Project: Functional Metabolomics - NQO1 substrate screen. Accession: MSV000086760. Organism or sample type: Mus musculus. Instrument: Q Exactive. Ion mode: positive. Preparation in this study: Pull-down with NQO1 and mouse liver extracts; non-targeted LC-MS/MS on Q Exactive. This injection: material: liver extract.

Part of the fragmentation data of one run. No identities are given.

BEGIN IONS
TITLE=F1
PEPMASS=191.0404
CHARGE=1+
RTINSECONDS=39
62.9822 30
173.0300 185
191.0405 999
END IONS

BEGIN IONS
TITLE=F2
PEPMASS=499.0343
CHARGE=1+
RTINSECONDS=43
80.9482 279
138.9066 122
164.9303 192
203.0527 999
244.8705 41
282.8446 56
END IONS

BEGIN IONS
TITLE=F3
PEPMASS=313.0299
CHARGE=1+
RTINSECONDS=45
80.9482 76
120.9663 507
142.9479 72
156.9338 64
164.9308 133
197.0424 312
215.0527 85
233.0643 43
277.0078 41
295.0194 999
313.0298 739
END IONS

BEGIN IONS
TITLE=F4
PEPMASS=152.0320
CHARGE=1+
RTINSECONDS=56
58.0657 316
59.0736 387
68.0455 203
68.0546 179
74.9313 925
88.0044 702
97.0099 262
100.0235 267
115.9576 343
129.0201 267
133.9279 292
134.0606 889
152.0341 999
END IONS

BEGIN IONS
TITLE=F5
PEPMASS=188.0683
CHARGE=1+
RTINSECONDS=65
54.9313 37
55.9350 59
56.9353 43
68.0499 90
71.9987 44
89.0864 44
102.0608 46
105.9349 78
113.9637 110
128.9507 113
128.9853 61
129.9517 81
141.8244 48
141.9582 53
163.9406 111
164.9433 114
188.0681 999
END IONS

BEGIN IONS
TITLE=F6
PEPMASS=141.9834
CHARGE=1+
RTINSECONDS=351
56.9654 45
59.9308 119
76.9986 191
77.9966 99
86.0037 250
87.0016 175
89.0079 90
95.0087 72
98.0135 159
100.9570 244
101.0034 91
101.0257 54
118.9676 999
END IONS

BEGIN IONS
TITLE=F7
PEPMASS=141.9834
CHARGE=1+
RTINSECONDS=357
56.9653 48
59.9308 127
76.9986 119
77.9965 98
86.0038 219
87.0018 156
89.0080 59
96.0070 42
98.0132 180
100.9569 287
101.0035 89
107.0185 44
118.9676 999
141.9797 41
END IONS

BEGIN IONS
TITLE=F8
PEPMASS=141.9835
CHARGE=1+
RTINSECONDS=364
59.9307 114
76.9986 117
77.9963 76
86.0038 227
87.0015 184
89.0082 66
98.0134 210
100.9569 228
101.0033 128
101.0254 47
113.9636 41
114.0919 46
118.9676 999
END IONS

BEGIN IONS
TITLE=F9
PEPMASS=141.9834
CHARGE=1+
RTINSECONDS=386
59.9309 126
76.9988 123
77.9966 59
86.0038 168
87.0016 153
89.0080 92
98.0132 128
100.9569 267
101.0034 85
113.9641 41
118.9676 999
END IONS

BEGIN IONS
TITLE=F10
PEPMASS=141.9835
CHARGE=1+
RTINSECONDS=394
56.9654 41
59.9309 171
76.9986 154
77.9965 121
86.0038 298
87.0015 154
89.0083 52
95.0091 58
96.0066 46
98.0135 186
100.9570 230
101.0033 114
118.9676 999
141.9832 42
END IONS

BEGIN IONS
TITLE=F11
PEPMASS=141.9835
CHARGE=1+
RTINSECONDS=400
56.9653 43
59.9308 142
76.9986 132
77.9964 55
86.0038 191
87.0017 120
89.0084 43
95.0090 42
98.0133 122
100.9570 281
101.0032 105
118.9676 999
141.9833 72
END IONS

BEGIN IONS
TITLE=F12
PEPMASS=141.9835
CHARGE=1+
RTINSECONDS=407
56.9654 42
59.9308 157
76.9985 158
83.0604 47
86.0037 258
87.0016 204
89.0081 68
98.0132 198
100.9570 261
101.0034 140
118.9676 999
141.9829 60
END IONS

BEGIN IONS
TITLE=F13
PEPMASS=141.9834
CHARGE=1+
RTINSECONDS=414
59.9309 137
76.9985 140
77.9966 53
86.0039 221
87.0021 121
95.0091 45
96.0071 57
98.0135 130
100.9571 251
101.0035 83
113.9641 44
118.9676 999
141.9829 46
END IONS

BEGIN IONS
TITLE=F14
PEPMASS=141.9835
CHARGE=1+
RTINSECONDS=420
56.9654 61
59.9308 107
76.9987 145
77.9965 68
86.0038 245
87.0015 129
89.0082 80
95.0091 77
98.0137 144
100.9570 271
101.0034 95
118.9676 999
128.9633 46
141.9836 46
END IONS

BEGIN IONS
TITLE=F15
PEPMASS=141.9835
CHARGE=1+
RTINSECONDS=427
59.9307 144
76.9985 150
77.9963 41
86.0038 231
87.0016 148
89.0083 51
95.0088 54
98.0132 99
100.9571 280
101.0031 82
118.9676 999
141.9844 49
END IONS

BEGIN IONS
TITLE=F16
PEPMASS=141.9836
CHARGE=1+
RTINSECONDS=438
56.9654 47
59.9308 135
76.9986 91
77.9967 74
86.0039 176
87.0017 88
89.0086 56
98.0137 128
100.9571 247
101.0031 78
118.9676 999
END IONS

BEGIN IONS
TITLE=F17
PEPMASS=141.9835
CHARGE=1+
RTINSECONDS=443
56.9655 40
59.9308 131
76.9986 56
77.9965 46
86.0040 201
87.0016 123
89.0083 91
95.0091 45
98.0132 101
100.9569 213
101.0032 74
118.9676 999
141.9838 49
END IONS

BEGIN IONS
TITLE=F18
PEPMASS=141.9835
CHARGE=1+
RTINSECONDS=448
59.9309 107
76.9989 74
77.9968 73
86.0038 186
87.0021 79
89.0084 80
98.0136 105
100.9572 214
101.0038 72
118.9676 999
END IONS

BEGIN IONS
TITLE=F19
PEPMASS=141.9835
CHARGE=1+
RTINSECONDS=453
59.9308 144
76.9986 58
77.9966 52
86.0039 148
87.0017 108
95.0088 55
98.0137 131
100.9570 262
101.0032 70
118.9676 999
141.9836 63
END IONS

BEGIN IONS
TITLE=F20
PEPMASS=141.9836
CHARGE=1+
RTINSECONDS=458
56.9653 48
59.9308 142
76.9986 77
77.9966 75
86.0039 177
87.0018 106
89.0081 73
95.0093 55
98.0136 207
100.9569 275
101.0033 98
118.9676 999
141.9838 84
END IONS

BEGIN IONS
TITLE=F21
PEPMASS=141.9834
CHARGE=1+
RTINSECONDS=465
59.9309 131
76.9989 92
77.9967 63
86.0038 178
87.0020 101
89.0086 58
96.0070 59
98.0135 105
100.9569 262
101.0036 98
118.9675 999
END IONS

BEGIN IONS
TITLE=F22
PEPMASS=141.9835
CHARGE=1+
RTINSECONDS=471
59.9308 157
76.9985 95
77.9965 59
86.0037 163
87.0016 151
89.0080 90
98.0132 99
100.9569 235
101.0033 98
118.9675 999
141.9833 74
END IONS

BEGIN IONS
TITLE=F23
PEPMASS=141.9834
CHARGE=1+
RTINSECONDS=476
59.9309 128
76.9986 108
77.9966 68
86.0038 121
87.0017 79
89.0083 46
98.0134 125
100.9569 236
101.0033 103
118.9675 999
141.9842 52
END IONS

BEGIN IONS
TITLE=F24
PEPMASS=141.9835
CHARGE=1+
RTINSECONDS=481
59.9308 105
76.9984 107
77.9965 45
86.0039 152
87.0017 114
89.0081 62
95.0088 63
98.0136 112
100.9568 192
101.0035 84
107.0185 40
118.9675 999
128.9631 42
141.9837 56
END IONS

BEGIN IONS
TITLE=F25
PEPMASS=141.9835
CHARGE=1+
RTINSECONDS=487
59.9307 135
76.9987 109
77.9966 79
86.0036 157
87.0017 100
98.0133 111
100.9569 286
101.0033 112
107.0183 42
118.9676 999
141.9835 78
END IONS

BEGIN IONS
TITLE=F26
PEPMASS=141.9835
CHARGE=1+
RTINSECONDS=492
59.9307 162
76.9986 140
79.0216 43
86.0037 220
87.0015 159
89.0079 49
98.0131 96
100.9569 282
101.0034 78
118.9675 999
128.9631 45
141.9832 82
END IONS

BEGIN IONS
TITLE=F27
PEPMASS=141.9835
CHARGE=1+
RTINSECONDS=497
59.9308 87
76.9986 140
77.9963 42
86.0037 189
87.0016 131
89.0082 73
98.0131 88
100.9569 269
101.0032 95
118.9676 999
141.9837 58
END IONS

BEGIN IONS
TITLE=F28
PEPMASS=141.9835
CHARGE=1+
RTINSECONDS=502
59.9307 133
76.9986 78
77.9965 63
86.0038 181
87.0017 83
89.0081 64
98.0135 108
100.9569 226
101.0034 91
118.9676 999
141.9839 67
END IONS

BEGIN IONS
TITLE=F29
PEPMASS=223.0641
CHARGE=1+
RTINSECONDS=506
55.9460 38
57.0707 81
60.0210 39
68.0620 38
91.0575 64
96.9720 196
99.9350 65
112.9670 476
117.9455 46
140.9620 758
149.0241 78
158.9723 345
160.8100 44
176.9812 557
177.1282 91
179.0554 61
181.9873 213
197.0680 56
199.9967 629
207.0319 101
209.0121 170
223.0641 999
END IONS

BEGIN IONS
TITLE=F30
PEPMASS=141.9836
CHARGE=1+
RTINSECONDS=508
59.9309 88
76.9985 113
86.0039 107
87.0018 99
98.0136 150
100.9569 186
101.0034 80
118.9676 999
141.9839 46
END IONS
